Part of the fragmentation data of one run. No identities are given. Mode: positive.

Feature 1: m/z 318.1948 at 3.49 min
# over 25%
99.045; 105.033; 149.060; 150.063
# 5 to 25%
97.066; 101.060; 106.038; 107.048; 107.086; 121.102; 123.080; 135.118; 149.098; 163.111; 165.091; 167.034; 183.099; 301.121

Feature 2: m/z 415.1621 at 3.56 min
# over 25%
227.059; 245.069; 263.079
# 5 to 25%
189.042; 209.049; 246.072; 264.083; 281.087; 415.163
# up to 5%
121.101; 153.092; 159.118; 171.033; 205.086; 219.099; 228.062

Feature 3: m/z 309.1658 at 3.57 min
# over 25%
307.150; 309.167
# 5 to 25%
291.154
# up to 5%
109.065; 109.103; 119.086; 121.063; 123.079; 125.060; 135.079; 137.097; 147.078; 149.097; 151.040; 157.100; 161.094; 205.122; 289.144

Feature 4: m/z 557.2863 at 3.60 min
# over 25%
459.320; 477.330; 478.333
# 5 to 25%
460.324
# up to 5%
121.066; 127.113; 130.087; 133.100; 139.076; 145.102; 147.113; 149.095; 155.109; 181.049; 241.194; 332.256; 461.326; 479.334

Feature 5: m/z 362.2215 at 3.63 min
# over 25%
255.112; 273.122; 283.108; 301.117
# 5 to 25%
105.034; 163.075; 199.086; 199.123; 200.095; 213.102; 214.108; 227.117; 228.089; 241.096; 274.125; 284.108; 302.121; 333.144

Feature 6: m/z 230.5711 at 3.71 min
# over 25%
105.034; 149.060; 197.012; 215.022
# 5 to 25%
77.040; 95.050; 106.037; 150.063; 160.991; 179.001
# up to 5%
145.017; 163.027; 181.037; 198.015; 216.026

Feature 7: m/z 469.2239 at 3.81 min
# over 25%
159.117; 335.236; 351.229; 353.246; 355.261; 371.256
# 5 to 25%
119.086; 133.101; 145.101; 147.117; 185.132; 199.147; 211.148; 213.161; 341.246; 354.251; 356.266; 369.240

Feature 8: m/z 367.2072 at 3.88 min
# over 25%
251.124; 365.191; 367.207
# 5 to 25%
109.065; 145.102; 163.074; 165.090; 167.068; 233.114; 291.156; 293.134; 349.196; 350.206; 365.145
# up to 5%
91.054; 149.060; 309.167; 347.179

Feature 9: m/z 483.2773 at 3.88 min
# over 25%
89.061; 133.086; 139.074; 177.111; 345.142; 370.247
# 5 to 25%
95.051; 121.065; 126.023; 157.095; 159.117; 161.132; 185.079; 253.192; 346.147; 440.289; 480.251; 481.234

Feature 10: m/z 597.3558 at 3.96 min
# over 25%
89.061; 133.086; 177.112
# 5 to 25%
87.046; 90.065; 126.023; 131.068; 145.085; 147.116; 148.004; 208.063; 227.139; 337.252; 462.263; 463.267; 572.252; 594.330; 595.336

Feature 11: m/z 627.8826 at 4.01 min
# over 25%
89.061; 133.086; 177.111; 624.034; 625.032
# 5 to 25%
145.086; 167.071; 180.101; 221.139; 349.179; 437.234; 481.258; 525.289; 549.198; 569.308; 581.313; 625.327; 626.345

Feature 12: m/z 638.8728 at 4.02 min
# over 25%
89.061; 133.086; 177.112
# 5 to 25%
87.045; 101.059; 102.068; 134.090; 145.087; 155.104; 167.072; 175.097; 221.138; 253.193; 371.224; 487.235; 613.347; 637.342
# up to 5%
481.245

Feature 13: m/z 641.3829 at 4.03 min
# over 25%
89.060; 133.086; 177.112
# 5 to 25%
87.045; 99.043; 101.060; 134.090; 145.087; 159.116; 167.069; 175.097; 181.051; 221.134; 385.127; 619.246; 639.289
# up to 5%
139.087; 639.355

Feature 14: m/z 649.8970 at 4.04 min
# over 25%
89.061; 133.086; 337.104
# 5 to 25%
130.089; 145.085; 147.113; 149.060; 177.111; 253.192; 309.165; 338.108; 407.257; 505.218; 525.287; 553.365; 569.312
# up to 5%
87.045; 101.059

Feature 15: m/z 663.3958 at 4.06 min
# over 25%
89.060; 133.086; 177.111
# 5 to 25%
87.045; 101.060; 124.081; 131.072; 134.089; 145.086; 159.109; 175.096; 181.049; 349.164; 581.448; 601.230; 619.246; 620.246
# up to 5%
351.175

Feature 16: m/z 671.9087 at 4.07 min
# over 25%
89.061; 133.086; 177.112
# 5 to 25%
87.045; 101.061; 131.071; 134.091; 145.087; 221.137; 393.208; 437.229; 481.257; 525.289; 537.286; 569.310; 613.335; 657.360; 669.355

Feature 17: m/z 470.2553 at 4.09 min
# over 25%
89.062; 138.021; 159.117; 253.194; 295.203; 313.214
# 5 to 25%
121.100; 133.086; 147.117; 157.100; 171.115; 211.147; 251.180; 254.200; 277.191; 345.188; 467.255; 468.253

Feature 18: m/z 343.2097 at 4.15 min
# over 25%
105.035; 163.075
# 5 to 25%
81.071; 106.036; 109.065; 119.086; 123.080; 125.097; 133.102; 135.081; 137.094; 139.074; 141.091; 147.117; 151.110; 155.106; 164.080; 221.116

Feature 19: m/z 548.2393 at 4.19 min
# over 25%
450.272; 451.276; 468.284; 548.240
# 5 to 25%
337.103; 452.280; 469.286
# up to 5%
133.099; 145.101; 159.116; 161.133; 233.076; 253.194; 337.251; 404.267; 452.335; 470.285

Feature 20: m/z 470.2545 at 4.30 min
# over 25%
253.195; 254.199; 279.209; 452.247; 470.255
# 5 to 25%
121.102; 138.023; 145.101; 147.116; 157.100; 159.116; 213.164; 280.214; 297.219; 311.200; 329.205; 376.297; 468.241

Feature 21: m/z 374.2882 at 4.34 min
# over 25%
127.111; 149.059; 209.117
# 5 to 25%
81.072; 107.086; 123.080; 125.060; 133.098; 135.117; 145.100; 149.095; 153.091; 155.106; 191.107; 193.159; 211.167; 293.209; 295.189

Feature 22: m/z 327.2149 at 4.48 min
# over 25%
107.086; 109.102; 144.139; 163.111; 205.123
# 5 to 25%
81.071; 95.086; 97.064; 105.069; 109.066; 121.064; 121.099; 123.082; 125.058; 127.112; 145.103; 149.094; 209.117

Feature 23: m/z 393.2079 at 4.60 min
# over 25%
107.086; 145.102; 147.116; 157.101; 159.116; 161.131; 199.146; 253.193; 271.204; 391.206
# 5 to 25%
105.070; 119.086; 123.081; 133.100; 143.085; 171.116; 197.131; 211.147

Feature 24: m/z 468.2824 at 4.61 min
# over 25%
261.108; 465.244; 468.280
# 5 to 25%
95.086; 125.099; 126.021; 133.101; 135.117; 145.100; 151.113; 159.117; 175.112; 177.127; 233.075; 251.123; 371.255; 465.279; 466.276

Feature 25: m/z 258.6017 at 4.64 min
# over 25%
105.034; 163.074; 197.011; 215.022
# 5 to 25%
106.038; 160.991; 164.077; 179.000
# up to 5%
77.041; 95.050; 112.991; 115.009; 133.014; 180.003; 191.059; 198.016; 216.027; 233.033

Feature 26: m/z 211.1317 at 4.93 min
# over 25%
105.034; 149.060
# 5 to 25%
77.041; 79.056; 81.070; 95.050; 105.070; 194.074
# up to 5%
81.034; 83.050; 91.054; 95.085; 106.038; 109.068; 116.064; 123.074; 147.117; 149.095

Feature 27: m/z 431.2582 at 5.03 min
# over 25%
261.131; 431.257
# 5 to 25%
99.045; 107.087; 121.102; 125.096; 133.100; 137.096; 145.099; 149.096; 153.091; 161.097; 167.104; 171.102; 183.099; 227.126; 245.138; 429.272

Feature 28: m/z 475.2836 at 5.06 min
# over 25%
475.283
# 5 to 25%
149.096; 213.114; 227.128; 305.156; 473.251
# up to 5%
107.086; 121.101; 125.097; 135.083; 135.117; 147.116; 151.111; 153.089; 245.139; 306.158; 439.235; 473.300

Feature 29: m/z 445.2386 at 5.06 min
# over 25%
125.096; 149.060; 227.127; 245.137; 259.153; 275.109; 445.239
# 5 to 25%
93.070; 107.086; 121.101; 133.100; 139.112; 163.111; 189.110; 203.128; 241.141; 253.143; 411.236

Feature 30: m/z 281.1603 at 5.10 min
# over 25%
107.049; 117.070; 199.074; 211.074
# 5 to 25%
91.054; 95.089; 105.035; 109.028; 119.085; 129.069; 131.085; 133.064; 145.065; 147.080; 212.078; 213.089; 225.089; 239.102

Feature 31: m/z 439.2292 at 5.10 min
# over 25%
436.271; 437.250
# 5 to 25%
95.049; 95.087; 107.086; 121.101; 123.081; 125.096; 135.079; 135.116; 149.095; 151.111; 163.112; 191.107; 193.122; 227.128; 249.143; 439.231

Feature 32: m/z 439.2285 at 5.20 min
# over 25%
436.273; 437.273; 439.226
# 5 to 25%
95.086; 113.060; 123.080; 125.097; 133.098; 145.102; 151.111; 153.091; 155.087; 159.116; 209.109; 211.092; 249.145; 397.267; 437.214

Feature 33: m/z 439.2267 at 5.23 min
# over 25%
436.270; 437.255; 439.228
# 5 to 25%
107.086; 109.101; 111.080; 121.102; 123.083; 125.096; 133.102; 145.100; 147.116; 149.097; 151.112; 153.090; 155.105; 159.116; 173.131

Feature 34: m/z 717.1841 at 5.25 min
# over 25%
644.156; 646.155; 717.185
# 5 to 25%
645.160; 647.154; 648.152; 657.163; 658.169; 659.165; 660.162; 661.160; 702.163
# up to 5%
585.145; 587.146; 639.153; 649.149; 699.177; 703.169

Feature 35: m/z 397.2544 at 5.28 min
# over 25%
125.096; 209.117
# 5 to 25%
95.085; 97.066; 107.085; 109.100; 121.101; 123.076; 125.060; 127.112; 133.101; 135.079; 147.116; 149.095; 163.112; 191.103; 227.127; 395.235

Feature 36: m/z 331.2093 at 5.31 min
# over 25%
105.034; 125.097; 149.059
# 5 to 25%
83.085; 91.054; 93.071; 95.086; 97.101; 107.084; 131.085; 149.097; 150.064; 151.110; 189.111; 293.211
# up to 5%
106.038; 109.101; 133.100

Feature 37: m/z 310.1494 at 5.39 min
# over 25%
105.070; 107.049; 133.064; 137.060; 147.042; 161.058; 162.066; 207.079; 235.073; 236.077
# 5 to 25%
91.055; 119.086; 130.041; 131.047; 135.080; 149.059; 179.085; 229.083

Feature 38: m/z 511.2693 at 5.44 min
# over 25%
145.101; 147.116; 149.132; 159.116; 161.132; 173.132; 175.147; 199.147; 255.209; 377.283
# 5 to 25%
121.100; 133.102; 185.132; 187.145; 253.194; 256.213; 293.224; 395.293

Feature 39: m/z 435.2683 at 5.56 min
# over 25%
433.254; 435.268
# 5 to 25%
125.098
# up to 5%
95.086; 105.070; 111.079; 133.101; 135.081; 137.095; 141.089; 147.116; 149.096; 151.112; 157.102; 163.111; 245.075; 417.261; 432.236

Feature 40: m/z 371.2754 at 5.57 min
# over 25%
81.070; 371.274
# 5 to 25%
79.054; 93.070; 95.086; 107.085; 109.102; 121.102; 125.095; 132.012; 135.080; 135.117; 149.061; 149.130; 155.105; 161.098; 229.142; 312.198

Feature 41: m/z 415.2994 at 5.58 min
# over 25%
415.299
# 5 to 25%
131.084; 413.285
# up to 5%
81.071; 95.086; 105.069; 107.087; 109.100; 119.087; 125.096; 133.099; 147.113; 151.113; 159.114; 161.133; 206.124; 209.117; 413.245

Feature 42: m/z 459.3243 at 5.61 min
# over 25%
459.325
# 5 to 25%
109.101; 457.253; 457.309
# up to 5%
93.069; 99.045; 107.049; 125.095; 133.099; 135.117; 147.115; 149.097; 159.116; 175.113; 175.148; 185.132; 223.129; 245.144

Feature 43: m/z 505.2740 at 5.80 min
# over 25%
317.171; 503.293; 503.349; 505.272
# 5 to 25%
107.086; 109.102; 259.131; 318.172; 502.279; 502.333
# up to 5%
119.086; 121.100; 125.098; 133.100; 135.117; 149.098; 153.093; 181.121

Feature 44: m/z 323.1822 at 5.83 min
# over 25%
227.057; 245.067; 263.078; 278.211
# 5 to 25%
95.085; 97.101; 109.101; 125.097; 171.035; 179.069; 189.042; 195.101; 207.099; 209.048; 219.137; 246.070; 277.140; 281.089

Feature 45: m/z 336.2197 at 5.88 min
# over 25%
121.100; 259.172; 294.243; 336.220
# 5 to 25%
89.024; 95.049; 105.031; 107.085; 119.085; 126.129; 137.094; 149.058; 165.091; 208.134; 247.086; 260.092; 276.228; 295.241

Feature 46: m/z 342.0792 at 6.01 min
# over 25%
105.033; 149.058
# 5 to 25%
95.050; 106.037; 150.984; 163.074; 168.993; 195.008; 212.983; 238.998; 283.024
# up to 5%
77.039; 95.085; 150.062; 163.111; 194.973; 230.993; 265.010

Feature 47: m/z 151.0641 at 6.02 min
# over 25%
95.049; 105.035
# 5 to 25%
77.040; 106.038; 149.059
# up to 5%
78.043; 96.053

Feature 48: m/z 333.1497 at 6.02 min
# over 25%
105.034; 149.059
# 5 to 25%
150.062; 215.021
# up to 5%
106.037; 179.000; 197.011

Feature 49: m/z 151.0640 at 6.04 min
# over 25%
77.040; 95.049; 105.035
# 5 to 25%
106.038; 149.059
# up to 5%
78.043; 96.053

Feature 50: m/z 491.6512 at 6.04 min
# over 25%
105.033; 149.059; 334.093; 475.102
# 5 to 25%
150.062; 197.010; 215.021; 267.052; 285.062; 335.096; 371.077; 389.087; 476.105
# up to 5%
106.036; 179.000; 273.075; 345.062; 372.080

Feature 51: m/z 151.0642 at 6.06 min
# over 25%
77.040; 95.049; 105.035
# 5 to 25%
106.038; 149.059
# up to 5%
78.043; 96.053

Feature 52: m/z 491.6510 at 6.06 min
# over 25%
105.034; 149.059; 334.094; 475.102
# 5 to 25%
150.062; 197.011; 215.021; 267.052; 285.062; 335.096; 371.078; 389.088; 476.105
# up to 5%
106.037; 179.000; 273.074; 345.061; 372.079

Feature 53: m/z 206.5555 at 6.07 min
# over 25%
105.034; 160.990; 179.002; 197.010
# 5 to 25%
77.040; 95.049; 106.049; 117.000; 150.982

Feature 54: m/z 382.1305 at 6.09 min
# over 25%
165.089; 382.130
# 5 to 25%
84.082; 95.087; 107.085; 109.101; 121.101; 125.093; 130.087; 131.085; 133.102; 207.139; 291.197
# up to 5%
135.078; 137.095; 263.197; 379.242; 380.318

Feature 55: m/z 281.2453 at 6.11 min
# over 25%
81.070; 83.086; 93.071; 95.085; 97.101; 105.070; 107.085; 109.101; 119.086; 133.100; 147.116
# 5 to 25%
69.071; 79.055; 91.056; 121.101; 123.116; 135.116; 161.130

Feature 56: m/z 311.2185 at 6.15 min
# over 25%
105.033; 149.059
# 5 to 25%
93.069; 293.208
# up to 5%
81.070; 95.048; 95.084; 97.064; 105.070; 107.085; 109.063; 109.101; 135.117; 139.113; 151.112; 167.106; 294.215; 295.223

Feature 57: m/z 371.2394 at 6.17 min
# over 25%
97.102; 107.085; 125.096; 189.110; 371.237
# 5 to 25%
81.072; 83.086; 105.033; 109.100; 127.110; 135.081; 147.116; 149.059; 171.101; 227.059; 227.126; 245.068; 263.079

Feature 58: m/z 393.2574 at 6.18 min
# over 25%
393.257
# 5 to 25%
81.070; 83.088; 107.085; 109.101; 131.087; 135.118; 145.100; 149.092; 161.097; 185.130; 203.152; 227.128; 228.130; 245.068; 263.079; 373.244; 391.242

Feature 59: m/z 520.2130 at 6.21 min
# over 25%
149.059; 184.072
# 5 to 25%
105.033; 150.062; 193.085; 517.309
# up to 5%
99.044; 125.000; 185.075; 337.125; 518.308

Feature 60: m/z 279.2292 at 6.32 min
# over 25%
81.071; 93.070; 95.084; 107.085; 109.100; 184.074; 252.267; 264.268
# 5 to 25%
79.054; 81.059; 83.085; 91.053; 104.107; 105.069; 121.101; 133.101; 135.080; 135.116

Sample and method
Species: Homo sapiens
Acquired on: maXis
Preparation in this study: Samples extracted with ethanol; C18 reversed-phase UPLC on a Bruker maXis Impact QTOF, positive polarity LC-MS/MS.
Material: feces
Method: C18 RP-UPLC maXis Impact positive mode
Clinical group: healthy late preterm infant
